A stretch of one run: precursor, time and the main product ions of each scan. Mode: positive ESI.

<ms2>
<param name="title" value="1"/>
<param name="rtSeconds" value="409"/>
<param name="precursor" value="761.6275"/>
<mz>184.0726 185.0748 759.1464 124.9998 184.9621 184.8512 86.0978 497.3403 578.5190 496.3378</mz>
<I>100 36 19 11 6 5 5 4 3 3</I>
</ms2>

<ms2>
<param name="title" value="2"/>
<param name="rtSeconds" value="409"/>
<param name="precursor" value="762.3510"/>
<mz>184.0728 185.0758 186.0772 760.1489 124.9997</mz>
<I>100 46 20 8 7</I>
</ms2>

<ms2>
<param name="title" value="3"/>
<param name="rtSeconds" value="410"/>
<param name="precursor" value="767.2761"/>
<mz>626.5189 625.5169 341.3038</mz>
<I>100 15 3</I>
</ms2>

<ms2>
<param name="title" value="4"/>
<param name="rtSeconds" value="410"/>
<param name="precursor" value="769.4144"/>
<mz>760.5806 761.5847 184.0732 628.5349</mz>
<I>100 31 22 19</I>
</ms2>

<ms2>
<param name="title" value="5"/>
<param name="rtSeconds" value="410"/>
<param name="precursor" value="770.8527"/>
<mz>762.5869 761.5839 629.5375 760.5803 184.0724 763.5912 627.5317 185.0757 628.5347 186.0781</mz>
<I>100 96 77 49 47 42 7 7 7 3</I>
</ms2>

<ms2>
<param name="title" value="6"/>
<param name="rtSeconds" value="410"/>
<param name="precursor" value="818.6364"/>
<mz>760.5818 184.0730 818.6324 677.5432</mz>
<I>100 15 15 9</I>
</ms2>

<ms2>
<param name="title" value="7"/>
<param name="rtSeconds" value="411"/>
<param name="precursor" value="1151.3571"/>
<mz>760.5790 782.5627 1151.3469 761.5887 184.0739 748.5801 723.4995</mz>
<I>100 86 21 16 10 9 5</I>
</ms2>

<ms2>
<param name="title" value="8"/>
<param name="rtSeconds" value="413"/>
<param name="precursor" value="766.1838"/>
<mz>625.5153 184.0723 339.2874 760.5757 761.5887 748.5764 749.5825 341.3039 186.0766 185.0757 577.5117</mz>
<I>100 8 6 6 5 4 4 4 3 3 3</I>
</ms2>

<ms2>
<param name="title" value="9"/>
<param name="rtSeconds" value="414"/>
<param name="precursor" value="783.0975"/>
<mz>761.5867 760.5804 184.0720 762.5876 723.4946 185.0761 599.5012 724.4958 600.5043</mz>
<I>100 71 53 52 7 6 6 5 3</I>
</ms2>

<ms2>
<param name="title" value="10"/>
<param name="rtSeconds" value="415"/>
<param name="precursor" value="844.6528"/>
<mz>786.5994 844.6490 184.0723</mz>
<I>100 16 13</I>
</ms2>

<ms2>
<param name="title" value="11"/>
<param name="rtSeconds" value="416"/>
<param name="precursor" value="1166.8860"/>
<mz>786.5981 760.5805 787.6003 761.5845 184.0726</mz>
<I>100 50 48 25 10</I>
</ms2>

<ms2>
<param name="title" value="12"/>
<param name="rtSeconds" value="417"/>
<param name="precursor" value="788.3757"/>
<mz>184.0732 185.0762 186.0775 786.0704 125.0000</mz>
<I>100 44 18 10 6</I>
</ms2>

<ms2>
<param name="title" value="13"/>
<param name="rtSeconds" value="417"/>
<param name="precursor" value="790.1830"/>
<mz>184.0727 185.0762 186.0776 605.5475 649.5115 187.0803 786.5983 775.6058 124.9998 787.6058 788.6214</mz>
<I>100 39 28 10 5 5 4 4 4 4 3</I>
</ms2>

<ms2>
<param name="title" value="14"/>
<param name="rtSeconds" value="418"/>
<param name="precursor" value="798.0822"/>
<mz>184.0728 786.5981 787.6022 749.5090 625.5143 750.5124 626.5194 798.0930 651.5314 788.6022</mz>
<I>100 65 44 11 8 6 5 4 4 3</I>
</ms2>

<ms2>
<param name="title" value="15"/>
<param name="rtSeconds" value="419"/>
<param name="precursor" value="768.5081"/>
<mz>627.5287 341.3038 339.2890 629.1727 625.5233 330.2785</mz>
<I>100 17 7 5 3 3</I>
</ms2>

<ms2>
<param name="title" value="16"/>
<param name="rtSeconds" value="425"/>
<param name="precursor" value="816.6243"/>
<mz>816.6248 758.5662 184.0718 631.5591 185.0750 186.0772 675.5265 773.5126 813.9883 187.0799 812.6164 756.4817 786.6101</mz>
<I>100 13 12 10 4 4 3 1 1 1 1 1 1</I>
</ms2>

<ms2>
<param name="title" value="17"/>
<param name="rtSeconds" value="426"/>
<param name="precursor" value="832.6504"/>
<mz>774.5963 184.0725 691.5615 773.5034 649.5127 604.5352 745.5564</mz>
<I>100 18 5 5 4 3 3</I>
</ms2>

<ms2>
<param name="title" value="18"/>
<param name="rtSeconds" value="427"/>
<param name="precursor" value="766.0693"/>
<mz>625.5164 603.5303 627.5377 184.0738 746.5629 723.5042 256.2687 604.5337 723.4797 185.0754 164.0089 339.2909 629.5451 628.5529 284.2921 361.2737 504.5155 764.0632</mz>
<I>100 34 13 10 9 9 8 7 7 7 7 6 6 6 5 5 5 5</I>
</ms2>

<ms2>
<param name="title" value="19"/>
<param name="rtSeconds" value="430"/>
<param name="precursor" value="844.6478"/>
<mz>786.5986 844.6474 184.0730 659.5970 703.5635</mz>
<I>100 20 12 5 4</I>
</ms2>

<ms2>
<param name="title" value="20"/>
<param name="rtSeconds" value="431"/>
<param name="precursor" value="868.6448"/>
<mz>810.5948 683.5912 808.5122 184.0724 769.5460 628.5271</mz>
<I>100 16 15 12 6 5</I>
</ms2>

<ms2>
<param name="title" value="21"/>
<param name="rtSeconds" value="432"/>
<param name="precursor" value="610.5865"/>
<mz>610.5828 59.0627 575.4918 312.2592 338.2744 534.5212 313.2619 339.2791 311.2554 593.4982 264.2664 337.2737 537.5340 552.5278 608.6226</mz>
<I>100 37 19 8 6 6 6 5 4 4 3 3 2 2 1</I>
</ms2>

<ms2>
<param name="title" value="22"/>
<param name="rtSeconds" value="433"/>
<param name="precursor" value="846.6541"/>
<mz>788.6006 184.0726 787.5931 787.5260 705.5790 663.5284 661.6026</mz>
<I>100 10 8 7 6 5 4</I>
</ms2>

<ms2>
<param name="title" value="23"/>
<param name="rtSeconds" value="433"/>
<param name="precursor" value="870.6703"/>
<mz>812.6115 870.6628 184.0724</mz>
<I>100 19 11</I>
</ms2>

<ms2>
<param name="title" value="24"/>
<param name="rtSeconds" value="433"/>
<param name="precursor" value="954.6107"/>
<mz>760.5804 954.6063 184.0724</mz>
<I>100 30 11</I>
</ms2>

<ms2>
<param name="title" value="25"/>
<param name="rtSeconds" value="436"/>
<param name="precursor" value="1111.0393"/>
<mz>559.5170 1111.0483 813.6150 812.6165 630.5496 771.5751 629.5491 770.5623 771.6130</mz>
<I>100 44 20 11 9 9 7 6 4</I>
</ms2>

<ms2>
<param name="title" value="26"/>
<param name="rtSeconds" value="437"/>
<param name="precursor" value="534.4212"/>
<mz>264.2676 195.0354 340.3935 534.4206 282.2790 516.5102 252.2677 116.9675 517.4939</mz>
<I>100 70 31 20 14 11 9 7 4</I>
</ms2>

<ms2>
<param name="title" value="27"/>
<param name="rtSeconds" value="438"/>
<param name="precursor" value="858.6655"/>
<mz>800.6127 184.0730 799.5236</mz>
<I>100 11 3</I>
</ms2>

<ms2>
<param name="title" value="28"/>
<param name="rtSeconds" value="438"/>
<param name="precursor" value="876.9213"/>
<mz>876.9186 340.3920 577.5216 537.5343 184.0730 818.6114 298.3465 603.5294</mz>
<I>100 92 11 10 6 4 3 3</I>
</ms2>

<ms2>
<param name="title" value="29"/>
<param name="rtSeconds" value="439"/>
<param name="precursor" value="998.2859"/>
<mz>998.2823 355.0679 371.0989 429.0891 445.1186 963.2485 281.0524 503.1091 341.0222 519.1350 266.9978 804.6271 762.5959 725.1448 299.0559 297.0785 359.0276 741.1816</mz>
<I>100 22 20 13 13 10 8 6 5 4 2 2 2 1 1 1 1 1</I>
</ms2>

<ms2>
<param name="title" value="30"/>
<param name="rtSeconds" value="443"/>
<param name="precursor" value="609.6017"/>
<mz>340.2930 574.4904 339.2897 592.5009 309.2411 310.2471 311.2584 314.2765 312.2617 338.2777 313.2748 609.5974 337.2745 285.2442 286.2455 336.2621</mz>
<I>100 80 77 18 17 15 14 12 12 11 11 9 9 6 4 3</I>
</ms2>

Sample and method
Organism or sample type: Homo sapiens
Run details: method: positive mode QTOF; strain: HepG2; material: cultured liver cells
Data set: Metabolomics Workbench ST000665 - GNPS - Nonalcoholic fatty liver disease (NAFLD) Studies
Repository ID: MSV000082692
